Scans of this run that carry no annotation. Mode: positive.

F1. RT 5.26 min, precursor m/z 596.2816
mass	Intensity
104.104	202
137.058	158
164.919	160
169.033	158
173.015	149
181.112	165
184.070	238
204.060	154
259.204	163
263.199	149
277.216	236
305.211	999
379.247	250
380.250	286
385.146	151
392.244	209
417.167	156
459.209	206
523.265	165
541.253	188
582.546	151
594.361	500

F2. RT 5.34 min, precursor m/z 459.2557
mass	Intensity
87.096	117
121.084	121
127.110	137
133.095	100
149.009	100
150.873	109
164.928	101
165.130	94
182.042	107
185.044	219
185.177	107
188.064	109
252.797	103
258.208	113
278.190	139
280.822	103
290.051	125
316.939	109
340.726	103
341.222	98
365.811	121
459.253	999

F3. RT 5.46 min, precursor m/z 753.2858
mass	Intensity
104.108	75
178.086	76
255.179	70
293.053	80
297.071	113
303.163	73
321.047	197
347.067	70
369.065	80
385.209	76
387.218	89
389.226	144
391.247	232
406.168	73
433.259	78
456.112	73
505.704	89
507.256	70
695.320	212
696.333	107
697.337	999
698.339	423

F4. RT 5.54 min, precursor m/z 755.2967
mass	Intensity
183.167	100
185.128	98
220.272	109
273.009	112
288.972	100
330.121	110
370.243	100
389.229	105
391.243	303
416.238	177
421.135	109
455.100	98
473.253	198
474.113	98
567.280	102
589.138	117
648.248	130
695.341	140
697.341	999
698.341	324
699.343	100
699.356	158

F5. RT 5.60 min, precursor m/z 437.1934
mass	Intensity
92.057	103
95.060	198
95.084	88
107.083	162
108.086	100
127.030	103
137.063	89
137.084	100
159.121	147
167.031	86
169.023	83
176.160	121
221.158	95
227.137	92
249.198	94
261.024	113
265.968	100
271.137	94
329.075	91
339.070	83
345.155	101
437.194	999

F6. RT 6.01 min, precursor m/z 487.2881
mass	Intensity
104.104	215
105.106	78
121.098	57
132.097	104
133.105	87
156.057	78
178.102	97
184.069	80
185.050	86
188.094	85
203.093	89
231.843	79
245.044	53
251.175	62
253.142	76
273.022	64
287.248	72
293.052	54
347.174	53
348.832	64
363.022	87
487.287	999

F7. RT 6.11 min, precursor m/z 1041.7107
mass	Intensity
100.091	28
104.103	28
109.097	34
165.162	28
177.166	49
178.166	27
243.208	53
261.219	356
262.223	30
335.254	34
353.267	311
354.277	43
502.328	62
526.334	37
532.348	57
562.095	27
562.193	27
562.372	999
563.376	350
564.376	81
584.341	34
1041.703	62

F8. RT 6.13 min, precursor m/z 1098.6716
mass	Intensity
260.049	38
379.349	47
425.316	41
430.431	39
437.471	48
439.239	40
481.208	37
502.324	71
525.281	523
525.349	53
526.287	144
527.291	58
544.344	54
562.382	68
584.354	999
584.837	39
585.359	306
586.360	56
587.235	74
590.325	136
800.429	38
859.433	43

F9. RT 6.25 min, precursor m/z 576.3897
mass	Intensity
75.991	40
81.069	51
93.068	74
95.082	62
104.103	83
105.053	40
107.084	35
133.099	35
137.128	57
146.982	69
167.026	37
192.122	72
309.257	34
313.277	59
348.016	39
385.275	37
387.289	49
389.303	43
489.449	35
519.323	37
538.266	34
576.388	999

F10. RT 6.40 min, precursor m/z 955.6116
mass	Intensity
104.105	160
105.107	31
195.102	34
265.251	36
285.294	30
345.908	29
438.295	112
459.242	100
459.280	33
459.314	34
460.263	96
478.328	51
496.337	184
497.340	42
515.320	31
517.162	30
518.319	999
518.380	76
519.324	265
520.328	153
522.361	60
672.109	33

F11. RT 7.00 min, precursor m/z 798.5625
mass	Intensity
92.026	31
142.022	62
155.007	118
198.049	41
217.798	30
294.314	247
295.314	67
312.325	113
313.334	57
325.308	40
392.289	75
423.285	78
445.265	127
448.317	105
449.319	37
466.328	999
467.332	338
468.333	46
488.312	60
489.301	40
511.308	41
798.561	40

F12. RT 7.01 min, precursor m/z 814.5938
mass	Intensity
142.022	46
155.009	38
198.051	32
248.994	24
294.314	155
295.315	34
312.323	119
313.331	39
349.274	576
350.275	163
350.327	28
392.287	56
423.284	50
445.266	35
448.317	153
449.323	51
466.329	999
467.331	299
468.334	31
488.313	75
489.315	31
510.290	24

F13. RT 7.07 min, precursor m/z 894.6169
mass	Intensity
104.105	91
105.114	27
109.099	22
341.329	21
454.950	24
461.264	37
487.279	113
488.278	46
503.334	21
504.981	23
529.226	23
545.730	23
546.352	999
547.356	237
548.296	64
548.354	41
552.259	21
603.214	22
614.370	28
620.286	35
620.383	22
622.281	32

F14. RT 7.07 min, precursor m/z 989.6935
mass	Intensity
104.106	61
168.071	61
342.309	56
352.260	57
362.746	69
461.255	60
466.327	336
467.329	66
475.889	68
487.284	123
504.342	56
524.369	999
525.376	535
525.448	65
526.315	72
526.382	105
546.355	289
546.886	58
547.349	76
548.354	83
568.327	68
688.285	58

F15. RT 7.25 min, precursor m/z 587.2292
mass	Intensity
112.051	37
147.013	115
165.027	43
210.125	47
225.110	39
244.989	99
312.261	37
319.026	41
381.231	41
422.152	43
454.207	39
482.206	40
483.216	127
484.232	65
487.234	61
511.216	121
512.212	106
527.205	87
528.216	47
543.236	86
544.247	78
587.230	999

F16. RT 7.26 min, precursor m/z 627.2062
mass	Intensity
179.151	164
185.129	166
209.114	158
217.162	158
261.050	171
335.078	169
367.320	317
368.319	160
477.201	270
478.202	220
511.304	162
521.188	196
522.184	211
523.212	189
533.178	171
537.193	187
549.179	999
550.181	619
551.176	286
559.157	191
581.195	203
627.204	185

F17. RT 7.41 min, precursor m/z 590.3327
mass	Intensity
98.986	106
104.105	393
105.112	149
125.070	127
151.006	114
198.970	132
205.121	110
227.128	110
253.104	127
374.196	144
375.252	132
405.305	181
427.171	108
429.260	108
472.289	108
473.301	999
474.303	196
475.305	158
532.376	310
533.379	209
587.233	237
588.227	153

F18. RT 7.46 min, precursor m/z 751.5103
mass	Intensity
104.102	53
105.104	51
185.131	55
279.116	51
289.216	58
321.759	60
337.242	65
347.204	51
379.286	63
383.255	79
387.244	86
389.234	51
390.722	50
391.245	999
391.339	72
392.251	225
393.248	65
413.202	50
432.698	94
532.371	119
538.365	50
558.378	59

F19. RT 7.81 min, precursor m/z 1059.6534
mass	Intensity
80.947	24
248.803	22
297.130	24
302.216	28
321.272	25
385.278	23
401.133	24
428.215	22
429.297	295
430.304	64
476.675	25
546.394	23
561.282	22
635.344	40
636.332	36
650.499	24
653.347	999
653.445	50
654.349	471
654.446	46
655.350	116
656.355	31

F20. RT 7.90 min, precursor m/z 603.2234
mass	Intensity
157.097	219
177.135	147
234.119	135
242.291	127
263.251	129
307.268	172
363.292	209
483.177	215
483.214	151
498.206	678
499.211	733
500.221	237
524.254	135
526.196	215
527.207	712
528.202	465
529.216	178
543.209	164
544.207	270
545.181	135
545.197	133
603.221	999

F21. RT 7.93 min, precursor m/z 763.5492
mass	Intensity
141.055	51
225.072	52
254.818	64
255.886	51
300.170	52
363.290	73
367.786	59
383.256	999
384.258	236
385.271	342
388.776	58
403.282	592
404.285	186
404.329	54
405.291	65
430.698	53
432.691	55
434.693	72
492.653	69
500.849	52
548.609	59
550.620	57

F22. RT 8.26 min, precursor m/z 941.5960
mass	Intensity
124.114	76
184.894	81
224.011	82
225.129	82
332.242	72
359.219	120
373.233	89
377.252	104
389.247	76
431.306	84
533.344	484
534.352	174
587.232	84
609.218	620
610.219	237
611.221	148
611.504	74
628.220	95
631.185	90
790.517	95
932.025	85
941.598	999

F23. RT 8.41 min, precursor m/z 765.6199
mass	Intensity
85.021	98
104.104	109
184.074	182
231.139	107
275.086	95
284.825	101
324.168	96
364.832	106
367.346	96
381.132	104
381.296	940
382.299	448
407.314	999
407.373	163
408.316	210
408.360	106
430.701	135
434.335	100
494.971	96
552.606	156
606.580	182
748.575	117

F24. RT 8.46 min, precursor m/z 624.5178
mass	Intensity
85.028	238
104.105	208
113.063	191
144.095	199
161.130	303
164.052	180
169.103	210
193.091	213
195.116	180
217.153	188
249.154	180
277.217	194
281.174	253
282.170	208
361.209	241
467.306	230
468.288	283
501.328	264
517.330	371
529.318	281
531.342	393
624.521	999

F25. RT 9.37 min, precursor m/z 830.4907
mass	Intensity
81.081	142
193.119	160
197.076	142
254.853	185
258.813	120
281.934	109
314.309	109
363.137	113
367.880	113
370.772	145
374.740	142
386.268	113
386.733	125
644.565	127
650.544	147
772.536	999
772.664	138
773.537	639
773.592	131
778.523	111
812.084	125
827.585	118

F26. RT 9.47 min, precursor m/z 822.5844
mass	Intensity
107.967	94
175.141	94
195.114	96
198.859	105
220.211	106
341.921	93
370.803	121
375.291	97
394.343	97
428.703	169
507.271	215
513.221	99
519.654	109
539.276	94
676.507	96
760.533	158
761.534	377
763.510	999
764.512	651
765.469	141
765.524	127
822.576	225

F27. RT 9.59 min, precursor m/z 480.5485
mass	Intensity
55.079	106
109.099	103
137.892	90
147.113	129
151.018	87
151.145	105
166.062	113
170.087	78
170.168	92
171.113	93
184.069	186
198.860	121
242.847	82
244.843	93
253.054	98
256.258	88
259.136	78
271.053	95
330.296	95
419.237	80
463.372	92
480.551	999

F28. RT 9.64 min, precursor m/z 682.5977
mass	Intensity
149.126	132
207.099	132
215.259	116
230.146	112
256.828	119
267.039	116
277.757	121
283.257	125
293.035	128
305.021	125
344.801	125
349.191	195
353.268	116
357.154	168
378.308	125
385.787	119
435.228	116
460.338	119
491.365	130
644.428	123
680.579	164
682.599	999

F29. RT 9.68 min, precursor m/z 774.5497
mass	Intensity
106.879	59
115.070	49
147.017	49
196.866	48
291.130	45
366.821	46
372.732	61
377.073	51
425.772	44
430.700	54
432.695	53
468.203	51
478.749	47
548.612	43
550.608	61
560.575	43
595.464	44
612.492	45
713.505	58
715.486	59
755.977	45
774.551	999

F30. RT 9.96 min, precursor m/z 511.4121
mass	Intensity
80.944	71
107.082	69
123.079	59
132.093	61
147.014	65
162.992	73
184.885	151
194.811	56
196.863	71
200.850	53
208.891	73
217.059	58
242.847	106
257.204	63
332.260	59
338.105	57
354.971	57
390.122	75
453.332	63
508.581	106
509.267	57
511.411	999

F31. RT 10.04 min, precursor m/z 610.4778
mass	Intensity
72.069	114
143.983	93
147.009	99
157.099	102
174.027	112
180.064	124
233.044	148
233.958	114
269.095	102
275.079	142
283.273	97
303.038	99
305.128	110
311.151	106
328.181	99
433.140	97
442.247	95
444.097	112
494.581	100
550.616	120
604.572	99
610.479	999

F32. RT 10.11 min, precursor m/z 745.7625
mass	Intensity
256.818	233
318.776	258
349.269	199
365.790	224
366.817	218
367.784	620
369.780	616
370.741	324
371.776	303
372.736	999
374.731	510
420.785	262
422.781	326
423.742	197
424.789	245
425.740	241
426.775	182
427.737	402
428.702	273
431.724	176
432.692	311
478.739	313

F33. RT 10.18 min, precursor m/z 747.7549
mass	Intensity
168.036	209
254.821	222
256.818	205
316.776	265
369.779	280
370.740	369
371.773	343
372.740	732
374.735	999
376.733	280
401.273	222
422.783	194
425.742	309
427.735	550
428.697	487
430.698	737
432.694	305
478.759	369
480.741	194
482.738	245
483.731	189
488.651	218

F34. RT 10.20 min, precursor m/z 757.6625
mass	Intensity
196.868	203
254.822	351
256.817	295
258.821	198
335.258	292
370.731	280
374.736	229
386.714	181
428.701	191
430.697	189
432.695	667
434.688	179
436.687	288
485.695	408
486.659	330
488.655	641
488.712	271
490.653	999
492.654	752
542.704	212
546.621	511
548.611	205

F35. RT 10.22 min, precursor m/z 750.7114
mass	Intensity
95.084	169
254.824	162
311.352	160
370.732	138
372.739	235
374.737	521
376.734	466
427.740	408
428.699	371
428.787	162
429.736	332
430.696	999
432.692	557
434.686	299
480.738	231
482.739	277
483.696	264
485.696	375
486.660	136
487.696	147
488.655	235
490.660	162

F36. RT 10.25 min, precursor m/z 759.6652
mass	Intensity
149.938	133
196.866	182
254.821	122
256.821	457
258.819	120
312.775	253
372.731	264
374.735	352
376.739	129
388.707	182
428.693	189
430.702	242
432.698	253
434.681	232
488.657	467
490.653	999
494.650	268
543.651	124
546.614	619
548.614	306
550.608	219
645.519	124

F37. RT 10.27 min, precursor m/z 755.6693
mass	Intensity
225.048	159
233.020	202
256.820	268
258.815	290
335.259	198
370.740	282
372.741	313
374.733	219
425.263	165
428.696	313
430.696	392
432.691	879
434.692	458
438.691	196
486.658	478
486.726	186
487.692	221
488.657	999
489.691	147
490.654	993
492.654	476
546.610	233

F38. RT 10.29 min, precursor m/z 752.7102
mass	Intensity
175.096	145
176.068	133
196.860	145
254.824	184
314.774	157
369.781	158
372.738	163
374.738	465
376.734	174
427.741	264
429.736	190
430.697	999
431.741	141
432.693	863
434.689	225
482.723	161
483.695	310
485.692	185
486.656	379
488.653	401
489.689	152
490.656	187

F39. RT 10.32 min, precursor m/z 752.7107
mass	Intensity
80.945	106
254.823	183
258.821	139
314.781	125
370.741	133
372.735	272
374.735	313
376.729	297
377.156	123
378.728	231
428.696	164
429.733	225
430.695	673
431.733	166
432.693	999
434.691	577
436.679	182
483.699	150
485.695	327
486.653	220
487.691	133
488.655	470

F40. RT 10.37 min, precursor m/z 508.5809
mass	Intensity
103.070	100
146.932	185
149.079	140
161.091	95
174.048	102
184.886	134
192.142	112
207.141	136
254.247	102
270.310	119
271.311	115
287.181	110
300.893	95
355.124	95
359.241	100
365.131	174
381.259	108
406.333	102
425.204	102
445.820	117
506.312	100
508.579	999

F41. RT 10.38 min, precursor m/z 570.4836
mass	Intensity
105.004	89
124.086	110
126.077	112
133.102	94
151.015	89
153.067	93
213.158	110
254.817	110
267.230	105
274.254	101
277.270	273
280.253	93
304.261	130
334.168	89
337.117	96
365.895	120
386.181	93
393.249	105
400.206	122
420.707	103
442.402	100
570.482	999

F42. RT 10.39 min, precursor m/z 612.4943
mass	Intensity
111.114	152
121.087	117
133.096	148
161.139	170
165.110	152
166.097	141
196.865	128
206.889	115
216.793	150
233.026	271
236.055	117
249.104	161
280.260	137
283.839	139
319.148	150
326.868	135
348.943	154
372.737	229
432.693	121
435.186	141
493.345	132
612.496	999

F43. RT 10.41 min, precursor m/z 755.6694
mass	Intensity
196.864	207
206.903	195
254.824	471
256.818	294
263.136	195
321.725	165
335.262	318
372.737	254
374.737	321
376.732	335
430.701	775
432.694	691
434.693	498
479.527	165
483.705	170
485.696	220
486.656	444
488.658	999
490.653	888
544.616	220
545.657	170
546.614	326

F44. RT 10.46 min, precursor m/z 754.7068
mass	Intensity
254.824	293
256.824	180
335.249	201
370.747	158
374.733	293
376.732	240
428.694	252
429.729	174
430.694	418
432.694	779
434.688	755
436.695	178
437.309	140
484.763	172
485.696	312
486.659	566
487.688	158
488.655	999
490.651	704
492.653	162
541.666	148
544.625	154

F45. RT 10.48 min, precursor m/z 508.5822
mass	Intensity
86.103	115
151.074	97
168.037	99
187.168	108
193.075	110
197.081	141
232.120	114
243.070	97
256.815	175
268.294	88
282.277	96
283.173	121
284.318	94
333.134	88
337.099	173
379.790	96
379.825	94
470.386	135
470.429	99
505.312	90
506.381	92
508.582	999

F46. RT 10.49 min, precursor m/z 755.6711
mass	Intensity
124.087	143
254.821	162
256.820	347
370.748	191
372.740	357
374.741	195
378.734	217
403.725	116
429.755	126
430.697	381
432.693	968
434.694	619
436.685	133
486.658	280
487.697	311
488.654	839
490.652	999
492.653	395
494.656	141
544.608	250
546.609	195
640.041	124

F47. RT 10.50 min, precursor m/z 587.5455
mass	Intensity
87.974	71
124.047	73
140.896	90
176.065	80
195.099	108
197.084	82
254.825	80
280.253	97
321.168	93
363.098	74
403.257	76
404.268	90
418.300	82
470.285	93
474.312	93
510.975	90
512.198	87
514.229	82
514.454	111
527.247	85
573.399	88
587.544	999

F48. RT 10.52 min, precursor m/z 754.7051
mass	Intensity
124.086	226
254.817	184
256.814	346
258.822	226
370.737	158
372.738	484
374.738	386
376.734	231
383.755	171
428.696	306
430.699	853
431.728	180
432.693	999
434.689	453
436.688	282
483.702	262
486.660	338
487.690	264
488.653	873
490.651	797
544.618	240
546.610	389

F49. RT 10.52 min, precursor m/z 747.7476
mass	Intensity
166.097	150
256.824	234
258.814	172
316.779	183
335.254	205
367.782	148
369.779	223
370.738	391
372.735	999
374.733	547
376.738	360
425.744	430
426.777	148
427.738	446
428.696	373
429.731	214
430.696	619
432.697	240
434.684	227
480.736	315
481.700	287
483.702	209

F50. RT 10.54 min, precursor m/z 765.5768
mass	Intensity
198.858	409
254.824	752
256.820	860
258.818	336
312.783	259
314.777	451
370.741	341
372.736	456
374.736	395
376.730	254
428.697	411
430.700	571
432.692	646
434.689	496
436.688	261
490.651	472
546.610	350
548.608	559
550.607	785
552.612	999
604.571	379
606.565	296

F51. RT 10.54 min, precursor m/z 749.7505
mass	Intensity
196.863	163
254.819	194
256.820	232
314.775	156
335.252	243
372.733	498
374.736	670
376.731	453
425.740	292
426.770	173
427.738	260
428.700	629
429.735	304
430.697	999
431.734	215
432.694	599
482.741	200
483.700	390
484.733	156
485.694	204
486.657	199
488.655	253

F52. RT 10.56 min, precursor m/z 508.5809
mass	Intensity
85.097	147
121.026	99
133.080	127
147.007	91
184.889	94
184.977	89
187.052	91
194.800	117
210.090	84
242.290	84
256.271	79
279.124	81
287.178	83
288.183	81
310.311	99
311.085	91
346.194	96
403.202	83
438.049	107
451.307	78
506.256	92
508.584	999

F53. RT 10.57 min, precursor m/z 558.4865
mass	Intensity
125.077	78
135.080	84
148.016	84
151.008	98
198.861	75
218.921	84
249.155	102
250.229	82
254.153	116
282.271	82
295.115	84
295.160	95
300.274	107
340.911	85
350.283	90
385.078	116
385.172	78
412.335	78
504.299	81
530.079	76
540.479	93
558.487	999

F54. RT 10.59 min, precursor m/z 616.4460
mass	Intensity
147.009	79
168.035	69
177.109	95
189.017	76
197.112	79
198.863	84
206.985	79
216.024	76
233.117	69
274.955	65
283.251	67
311.156	68
337.200	65
401.979	69
427.360	69
432.699	69
470.330	69
531.224	67
557.426	95
558.486	999
559.484	219
616.446	68

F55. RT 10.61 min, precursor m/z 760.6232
mass	Intensity
196.870	268
255.225	219
256.827	362
312.787	283
314.782	341
330.903	222
374.737	725
386.719	247
430.696	676
432.690	469
434.691	619
436.689	292
443.721	259
486.658	378
488.658	609
490.652	853
541.661	228
546.613	442
548.607	999
550.605	500
587.548	268
602.573	277

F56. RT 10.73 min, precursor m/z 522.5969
mass	Intensity
96.083	167
116.104	136
133.089	128
147.016	167
177.109	146
181.086	149
198.855	133
202.852	133
223.886	178
242.841	141
246.067	149
256.815	160
269.102	194
270.278	165
271.331	204
284.291	157
286.926	144
314.171	131
405.009	170
505.285	136
520.577	139
522.594	999

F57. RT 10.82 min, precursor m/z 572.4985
mass	Intensity
116.110	111
124.087	111
130.081	179
138.065	106
151.999	128
162.046	140
196.863	236
200.852	104
212.100	133
220.101	142
231.075	138
233.019	224
242.837	123
256.832	154
265.847	142
272.967	179
394.334	128
450.922	135
512.229	104
514.310	113
535.326	142
572.500	999

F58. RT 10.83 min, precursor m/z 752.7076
mass	Intensity
254.819	196
256.818	195
314.780	118
340.184	109
370.739	125
370.802	116
372.733	358
374.733	497
427.740	319
428.699	375
430.697	999
432.694	487
434.687	217
436.686	124
483.695	195
485.695	215
486.654	416
487.695	224
488.655	352
490.651	443
572.501	205
573.571	128

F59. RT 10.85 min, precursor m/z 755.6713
mass	Intensity
256.817	111
258.816	118
314.780	156
335.259	190
372.737	147
374.734	263
376.771	99
428.698	242
430.697	475
432.694	375
434.694	342
436.688	128
485.697	144
486.656	357
488.656	999
490.654	487
492.651	288
492.716	107
541.687	105
544.613	169
546.614	229
591.014	89

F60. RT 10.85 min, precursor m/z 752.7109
mass	Intensity
256.820	259
258.813	156
314.782	171
369.784	131
370.738	275
372.735	144
374.741	286
376.729	409
427.741	344
428.699	496
429.735	254
430.697	999
431.734	160
432.693	970
434.692	336
481.699	160
483.704	196
484.721	223
485.704	353
486.659	400
488.656	911
490.654	799

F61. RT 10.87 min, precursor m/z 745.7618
mass	Intensity
123.117	187
254.831	176
256.818	286
314.777	327
335.255	153
367.787	213
369.779	295
370.738	416
371.777	309
372.740	999
374.737	327
423.738	345
424.771	295
425.741	603
427.739	281
428.699	544
429.739	224
430.701	457
480.739	160
481.704	158
482.729	220
742.488	155

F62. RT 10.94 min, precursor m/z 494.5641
mass	Intensity
87.974	113
105.068	137
113.025	93
121.100	98
133.082	111
138.904	111
140.907	132
165.103	137
204.060	126
233.023	106
256.847	93
270.281	137
271.311	98
283.120	93
283.177	122
321.154	91
365.164	139
398.328	128
400.019	109
447.161	96
492.287	91
494.566	999

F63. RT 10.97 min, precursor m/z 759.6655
mass	Intensity
198.858	139
256.818	177
258.820	179
314.778	139
363.291	173
370.740	127
372.738	214
374.734	179
428.702	197
430.700	279
432.698	464
434.694	338
436.684	148
486.664	223
488.654	473
490.652	999
494.849	130
544.616	173
545.648	153
546.614	405
548.615	485
550.607	127

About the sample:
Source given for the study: Porites
Instrument: maXis
Study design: Metabolomics of coral and algal interface samples, with Porites coral listed as the organism. Blanks and pooled QC runs are included.
Method: maXis QTOF
Project: Coral Interface Metabolomics
